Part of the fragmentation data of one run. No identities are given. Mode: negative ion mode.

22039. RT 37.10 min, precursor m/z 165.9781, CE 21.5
large, above 20% of base peak: 165.9781. small, below 20%: 134.0051; 146.8275.

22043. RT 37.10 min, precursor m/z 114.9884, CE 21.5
large, above 20% of base peak: 68.9942; 99.9245. small, below 20%: 69.9975; 71.0125; 71.0485; 97.9297; 114.9883.

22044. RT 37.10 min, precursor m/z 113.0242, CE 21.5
large, above 20% of base peak: 68.9942. small, below 20%: 59.0487.

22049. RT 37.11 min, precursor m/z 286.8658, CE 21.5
large, above 20% of base peak: 68.9200; 68.9243; 112.9842; 254.8752. small, below 20%: 78.9869; 92.9264; 160.8878; 196.9771; 214.0392; 254.9021; 255.8752.

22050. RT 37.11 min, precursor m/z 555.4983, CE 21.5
large, above 20% of base peak: 555.4979. small, below 20%: 52.9680; 68.9903; 71.0684; 71.0729; 71.0767; 91.0204; 110.1487; 112.9843; 127.8602; 145.0262; 236.2812; 274.8483; 396.3271; 463.4504; 465.2640.

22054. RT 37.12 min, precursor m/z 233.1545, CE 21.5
large, above 20% of base peak: 138.9989; 200.9393; 201.9403; 233.1519. small, below 20%: 83.0488; 100.9250; 112.9842; 137.0031; 157.8840; 158.8830; 158.8943; 158.9301; 159.8931; 176.9416; 187.9375; 188.9417; 200.8652; 201.8642.

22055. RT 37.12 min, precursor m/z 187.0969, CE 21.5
large, above 20% of base peak: 125.0958; 158.8919; 159.8930; 187.0969. small, below 20%: 59.0125; 72.8750; 99.9243; 100.9320; 115.0392; 115.9192; 116.9273; 142.8970; 142.9426; 143.0703; 143.8978; 157.9301.

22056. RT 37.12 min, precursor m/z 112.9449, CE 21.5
large, above 20% of base peak: 68.9942. small, below 20%: 59.0488.

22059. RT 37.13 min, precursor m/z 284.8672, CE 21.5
large, above 20% of base peak: 252.8770. small, below 20%: 86.9907; 112.9843; 157.8440; 158.8894; 189.2299; 234.0564; 284.8673.

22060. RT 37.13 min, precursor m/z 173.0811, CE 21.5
large, above 20% of base peak: 111.0803; 173.0811. small, below 20%: 57.0330; 59.0123; 67.8924; 76.9574; 78.9531; 92.0713; 112.9843; 127.1118; 129.0546; 129.0909; 155.8859; 156.8938; 157.9260.

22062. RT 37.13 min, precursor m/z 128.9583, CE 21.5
large, above 20% of base peak: 72.8845; 82.0517; 85.0280; 101.0229.

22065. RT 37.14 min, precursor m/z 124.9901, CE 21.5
large, above 20% of base peak: 96.9587; 124.9902. small, below 20%: 85.0252; 97.0289.

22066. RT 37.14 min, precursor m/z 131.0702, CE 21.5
large, above 20% of base peak: 71.0687; 71.0730; 71.0763; 85.0644; 87.0437; 99.9245; 131.0699. small, below 20%: 59.0056; 113.9249.

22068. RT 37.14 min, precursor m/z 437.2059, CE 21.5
large, above 20% of base peak: 112.9842. small, below 20%: 68.9942; 70.3958; 70.4001.

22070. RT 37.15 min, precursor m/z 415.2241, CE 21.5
large, above 20% of base peak: 62.9894; 112.9842; 134.1151; 212.9105; 238.9906; 241.9129.

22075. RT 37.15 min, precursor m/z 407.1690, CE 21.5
large, above 20% of base peak: 112.9842. small, below 20%: 62.0119; 68.9941; 80.9164; 292.2740; 360.0250; 385.0780.

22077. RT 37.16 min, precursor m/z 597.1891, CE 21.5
large, above 20% of base peak: 100.9322; 115.9194; 158.9744. small, below 20%: 70.8941; 91.0206; 93.9194; 112.9841; 114.9711; 124.1292; 133.0679; 179.1631; 346.1616; 448.0797; 537.7789; 549.1451; 564.7252.

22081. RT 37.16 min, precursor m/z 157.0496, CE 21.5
large, above 20% of base peak: 69.0654; 89.0231; 98.9378; 113.0596; 113.9250; 157.0500. small, below 20%: 111.0072; 137.0859; 142.1574.

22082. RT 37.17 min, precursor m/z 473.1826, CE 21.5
large, above 20% of base peak: 112.9842. small, below 20%: 68.9944; 71.0678; 71.0725; 71.0761; 152.1225; 165.0178; 405.7013; 441.4404.

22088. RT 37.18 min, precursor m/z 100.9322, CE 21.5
large, above 20% of base peak: 100.9322. small, below 20%: 54.0405.

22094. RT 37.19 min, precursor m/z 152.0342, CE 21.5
large, above 20% of base peak: 68.9646; 152.0342. small, below 20%: 68.9606; 88.9109; 92.9984; 122.0357.

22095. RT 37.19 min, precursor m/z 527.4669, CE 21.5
large, above 20% of base peak: 527.4664. small, below 20%: 70.8789; 93.0163; 112.9842; 116.9270; 201.9829; 212.9101; 215.0040; 215.9321; 241.9137; 349.1050; 380.9909; 435.4229; 516.8716.

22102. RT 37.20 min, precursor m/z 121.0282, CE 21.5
large, above 20% of base peak: 121.0282. small, below 20%: 70.2717; 70.2759; 71.6266; 94.0283.

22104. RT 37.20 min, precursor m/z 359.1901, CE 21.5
large, above 20% of base peak: 112.9845; 233.1658; 295.1826; 336.7905. small, below 20%: 59.9206.

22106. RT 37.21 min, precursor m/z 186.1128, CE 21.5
large, above 20% of base peak: 125.0960; 142.8971; 158.8919; 186.1127. small, below 20%: 99.9242; 109.0737; 112.9844; 124.9690; 126.0998; 142.0940.

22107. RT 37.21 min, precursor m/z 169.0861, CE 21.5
large, above 20% of base peak: 125.0959; 169.0860. small, below 20%: 94.9210; 97.0642; 125.0594; 134.8648.

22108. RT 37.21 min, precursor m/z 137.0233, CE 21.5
large, above 20% of base peak: 93.0331; 108.0203; 137.0237. small, below 20%: 93.0443.

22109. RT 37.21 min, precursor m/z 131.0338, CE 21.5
large, above 20% of base peak: 70.0479; 85.0645; 87.0437; 131.0337. small, below 20%: 69.0329; 99.9242; 113.9251.

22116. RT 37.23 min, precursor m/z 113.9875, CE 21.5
large, above 20% of base peak: 68.9943; 69.9976. small, below 20%: 57.0330; 59.0488; 71.0123; 97.9300; 113.9876.

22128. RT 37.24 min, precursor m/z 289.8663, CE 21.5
large, above 20% of base peak: 257.8766. small, below 20%: 112.9837; 124.0801; 139.9003; 163.8884; 174.1515; 175.0356; 176.8548; 177.9118; 257.8514.

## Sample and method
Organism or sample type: Solanum lycopersicum
Instrument: Thermo Q Exactive Plus Orbitrap
Sample: strain: Moneymaker; material: roots; treatment: hypoxia (48 h waterlogging); extract: isopropanol/chloroform/methanol lipid extraction; method: C30 reversed phase, negative mode
Project: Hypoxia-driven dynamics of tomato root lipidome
